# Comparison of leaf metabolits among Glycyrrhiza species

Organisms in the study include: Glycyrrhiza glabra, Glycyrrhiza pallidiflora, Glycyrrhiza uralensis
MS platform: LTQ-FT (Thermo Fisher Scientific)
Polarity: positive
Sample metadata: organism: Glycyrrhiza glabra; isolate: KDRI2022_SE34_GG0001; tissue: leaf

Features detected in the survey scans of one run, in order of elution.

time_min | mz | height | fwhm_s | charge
39.12 | 371.113 | 5.4e4 | 10 | -
39.12 | 315.087 | 4.1e4 | 12 | -
39.12 | 665.390 | 3.3e4 | 15 | -
39.16 | 943.432 | 1.1e5 | 9 | 1
39.16 | 943.469 | 8.5e4 | 9 | 1
39.16 | 965.474 | 6.5e4 | 12 | 1
39.16 | 580.311 | 5.7e4 | 12 | 1
39.16 | 823.267 | 4.0e4 | 9 | -
39.16 | 357.133 | 3.0e4 | 17 | -
39.16 | 960.518 | 2.5e4 | 9 | 1
39.19 | 1124.683 | 1.2e5 | 97 | -
39.19 | 563.307 | 6.6e4 | 9 | -
39.19 | 585.279 | 5.4e4 | 9 | -
39.19 | 585.265 | 5.4e4 | 12 | 1
39.19 | 730.266 | 4.3e4 | 10 | -
39.19 | 974.534 | 3.9e4 | 10 | -
39.19 | 730.288 | 3.6e4 | 10 | -
39.19 | 545.296 | 3.2e4 | 9 | -
39.19 | 1123.596 | 2.7e4 | 70 | -
39.23 | 308.001 | 7.0e4 | 26 | -
39.23 | 309.998 | 5.2e4 | 26 | -
39.23 | 810.400 | 4.1e4 | 33 | 2
39.23 | 482.290 | 3.0e4 | 8 | -
39.26 | 235.181 | 1.1e5 | 33 | 1
39.26 | 377.042 | 3.9e4 | 25 | -
39.26 | 810.874 | 2.4e4 | 60 | -
39.26 | 761.358 | 2.4e4 | 19 | -
39.31 | 810.416 | 1.1e5 | 56 | 2
39.31 | 432.238 | 2.5e4 | 9 | -
39.34 | 744.317 | 1.2e5 | 9 | 1
39.34 | 273.071 | 1.0e5 | 9 | 1
39.34 | 273.074 | 7.3e4 | 9 | 1
39.34 | 313.137 | 5.8e4 | 7 | -
39.34 | 313.141 | 4.3e4 | 9 | -
39.34 | 896.357 | 4.0e4 | 9 | 1
39.34 | 625.281 | 2.8e4 | 6 | -
39.34 | 759.389 | 2.8e4 | 6 | -
39.34 | 901.312 | 2.8e4 | 7 | -
39.34 | 744.280 | 2.7e4 | 9 | 1
39.34 | 829.421 | 2.6e4 | 9 | -
39.34 | 913.514 | 2.6e4 | 13 | 1
39.36 | 957.508 | 6.3e4 | 10 | 1
39.36 | 606.219 | 4.5e4 | 8 | 1
39.36 | 309.999 | 3.5e4 | 8 | -
39.36 | 813.465 | 3.3e4 | 9 | 1
39.36 | 910.372 | 3.0e4 | 8 | 1
39.38 | 589.192 | 1.0e5 | 8 | -
39.38 | 929.512 | 4.4e4 | 9 | 1
39.38 | 571.181 | 4.1e4 | 8 | -
39.38 | 611.174 | 3.7e4 | 8 | -
39.38 | 534.319 | 3.1e4 | 6 | -
39.41 | 841.423 | 7.2e4 | 8 | 1
39.44 | 399.217 | 8.1e4 | 9 | 1
39.44 | 381.206 | 5.9e4 | 6 | -
39.44 | 416.243 | 4.5e4 | 6 | -
39.44 | 496.306 | 3.5e4 | 6 | -
39.44 | 708.381 | 2.6e4 | 8 | -
39.51 | 695.249 | 9.3e4 | 9 | 1
39.51 | 340.123 | 7.0e4 | 10 | -
39.51 | 713.260 | 6.3e4 | 10 | -
39.51 | 732.234 | 2.4e4 | 10 | 2
39.54 | 303.086 | 2.6e4 | 4 | -
39.54 | 554.170 | 2.5e4 | 10 | 2
39.56 | 751.207 | 7.0e4 | 13 | 1
39.59 | 700.290 | 9.5e4 | 9 | 1
39.59 | 702.306 | 6.9e4 | 9 | 1
39.59 | 797.433 | 5.7e4 | 8 | 1
39.59 | 446.253 | 4.6e4 | 4 | 1
39.59 | 623.217 | 4.5e4 | 9 | 1
39.59 | 341.130 | 4.1e4 | 9 | 1
39.59 | 695.286 | 2.6e4 | 6 | -
39.59 | 551.283 | 2.6e4 | 9 | -
39.61 | 303.086 | 1.1e5 | 11 | 1
39.61 | 272.058 | 3.7e4 | 11 | -
39.61 | 429.227 | 3.3e4 | 8 | -
39.64 | 446.254 | 7.5e4 | 6 | 1
39.64 | 451.209 | 7.1e4 | 8 | 1
39.64 | 387.144 | 6.1e4 | 8 | -
39.64 | 411.217 | 5.0e4 | 8 | 1
39.64 | 341.135 | 3.3e4 | 14 | -
39.64 | 303.080 | 2.5e4 | 12 | -
39.66 | 1045.488 | 7.1e4 | 9 | 1
39.66 | 1045.530 | 6.5e4 | 8 | 1
39.66 | 1067.541 | 6.5e4 | 9 | 1
39.66 | 379.189 | 4.2e4 | 8 | -
39.66 | 522.780 | 3.3e4 | 9 | -
39.66 | 363.121 | 2.7e4 | 6 | -
39.69 | 380.032 | 4.0e4 | 14 | -
39.72 | 453.223 | 4.3e4 | 4 | -
39.72 | 379.181 | 2.7e4 | 7 | -
39.72 | 941.473 | 2.4e4 | 10 | -
39.74 | 373.128 | 7.2e4 | 5 | 1
39.74 | 502.226 | 6.3e4 | 10 | -
39.74 | 309.998 | 5.4e4 | 59 | -
39.74 | 308.001 | 5.0e4 | 19 | -
39.74 | 377.041 | 3.3e4 | 7 | -
39.74 | 371.113 | 3.1e4 | 9 | -
39.74 | 627.223 | 3.0e4 | 8 | -
39.74 | 361.180 | 2.8e4 | 7 | -
39.76 | 735.315 | 1.3e5 | 8 | 1
39.76 | 730.360 | 1.3e5 | 8 | 1
39.76 | 297.149 | 9.1e4 | 10 | 1
39.76 | 339.151 | 7.8e4 | 11 | 1
39.76 | 339.157 | 6.6e4 | 14 | 1
39.76 | 357.161 | 5.7e4 | 10 | 1
39.76 | 713.297 | 4.6e4 | 8 | -
39.76 | 357.167 | 3.6e4 | 11 | -
39.76 | 735.278 | 3.2e4 | 8 | 1
39.79 | 713.333 | 1.3e5 | 8 | 1
39.79 | 804.433 | 4.7e4 | 7 | 1
39.79 | 713.320 | 3.5e4 | 7 | -
39.79 | 730.347 | 2.5e4 | 5 | -
39.81 | 431.243 | 1.3e5 | 8 | 1
39.81 | 809.388 | 6.7e4 | 8 | -
39.83 | 448.270 | 1.3e5 | 10 | 1
39.83 | 379.142 | 1.2e5 | 12 | 1
39.83 | 379.148 | 8.8e4 | 12 | -
39.83 | 810.395 | 5.7e4 | 9 | 1
39.83 | 736.340 | 5.2e4 | 9 | 1
39.83 | 741.296 | 4.0e4 | 8 | 1
39.83 | 395.126 | 3.1e4 | 7 | -
39.83 | 395.222 | 2.5e4 | 9 | -
39.83 | 737.322 | 2.4e4 | 8 | -
39.85 | 957.508 | 6.9e4 | 8 | 1
39.85 | 371.113 | 5.9e4 | 14 | 1
39.85 | 562.323 | 5.4e4 | 10 | 1
39.85 | 404.207 | 4.6e4 | 5 | -
39.85 | 453.211 | 3.7e4 | 9 | -
39.85 | 711.281 | 2.6e4 | 8 | -
39.89 | 567.278 | 1.1e5 | 12 | -
39.89 | 409.162 | 6.5e4 | 5 | -
39.89 | 404.207 | 5.8e4 | 4 | -
39.89 | 308.001 | 5.3e4 | 47 | -
39.89 | 957.469 | 4.7e4 | 20 | 1
39.89 | 609.256 | 4.2e4 | 23 | -
39.89 | 303.123 | 2.8e4 | 7 | -
39.92 | 301.068 | 1.1e5 | 15 | -
39.92 | 337.107 | 8.7e4 | 6 | -
39.92 | 273.076 | 6.6e4 | 8 | -
39.92 | 550.314 | 4.5e4 | 9 | -
39.92 | 965.448 | 3.0e4 | 10 | 1
39.94 | 943.506 | 1.3e5 | 10 | 1
39.94 | 965.487 | 4.8e4 | 6 | 1
39.94 | 471.748 | 3.0e4 | 6 | 2
39.94 | 471.765 | 2.5e4 | 8 | 2
39.96 | 1297.638 | 7.0e4 | 10 | 1
39.96 | 635.416 | 2.4e4 | 6 | -
39.98 | 943.558 | 5.0e4 | 10 | 1
39.98 | 909.442 | 3.7e4 | 7 | -
39.98 | 675.237 | 3.4e4 | 7 | 1
39.98 | 952.513 | 3.4e4 | 22 | -
39.98 | 283.060 | 2.7e4 | 5 | -
40.00 | 356.112 | 1.0e5 | 16 | 1
40.00 | 731.211 | 8.7e4 | 16 | 1
40.00 | 709.246 | 5.2e4 | 10 | 1
40.04 | 709.195 | 1.3e5 | 10 | 1
40.04 | 337.099 | 7.2e4 | 12 | 1
40.04 | 354.615 | 4.4e4 | 10 | -
40.04 | 283.060 | 4.1e4 | 8 | -
40.04 | 726.220 | 3.7e4 | 10 | 1
40.04 | 354.606 | 3.3e4 | 9 | -
40.04 | 731.175 | 3.2e4 | 10 | -
40.04 | 381.206 | 2.5e4 | 6 | -
40.04 | 286.047 | 2.5e4 | 9 | -
40.07 | 317.065 | 2.5e4 | 9 | -
40.10 | 723.208 | 4.6e4 | 7 | -
40.10 | 504.280 | 3.1e4 | 5 | -
40.10 | 963.393 | 3.1e4 | 16 | -
40.10 | 655.182 | 2.9e4 | 13 | 1
40.13 | 509.236 | 6.2e4 | 9 | -
40.13 | 446.254 | 4.9e4 | 8 | -
40.16 | 504.281 | 4.6e4 | 7 | -
40.16 | 1243.606 | 4.0e4 | 9 | 1
40.16 | 505.207 | 3.9e4 | 13 | -
40.18 | 927.497 | 1.2e5 | 9 | 1
40.18 | 317.066 | 9.7e4 | 11 | -
40.18 | 1045.560 | 6.6e4 | 9 | 1
40.18 | 380.032 | 5.1e4 | 20 | -
40.18 | 351.251 | 4.6e4 | 12 | -
40.18 | 474.249 | 4.2e4 | 7 | -
40.18 | 622.306 | 3.1e4 | 7 | -
40.18 | 487.254 | 2.7e4 | 7 | -
40.22 | 379.152 | 6.7e4 | 9 | -
40.22 | 374.187 | 6.6e4 | 8 | -
40.22 | 585.212 | 5.6e4 | 11 | 1
40.22 | 369.097 | 3.7e4 | 11 | -
40.22 | 374.201 | 2.6e4 | 8 | -
40.25 | 1083.609 | 1.2e5 | 8 | 1
40.25 | 553.278 | 1.2e5 | 10 | 1
40.25 | 513.288 | 9.8e4 | 8 | 1
40.25 | 1078.654 | 9.2e4 | 8 | 1
40.25 | 339.159 | 9.1e4 | 8 | 1
40.25 | 495.295 | 8.9e4 | 8 | 1
40.25 | 548.323 | 6.2e4 | 8 | 1
40.25 | 548.335 | 5.6e4 | 8 | 1
40.25 | 351.245 | 3.7e4 | 8 | -
40.25 | 458.254 | 3.0e4 | 6 | -
40.25 | 276.649 | 2.8e4 | 8 | -
40.25 | 276.650 | 2.7e4 | 11 | -
40.25 | 1139.590 | 2.7e4 | 8 | 1
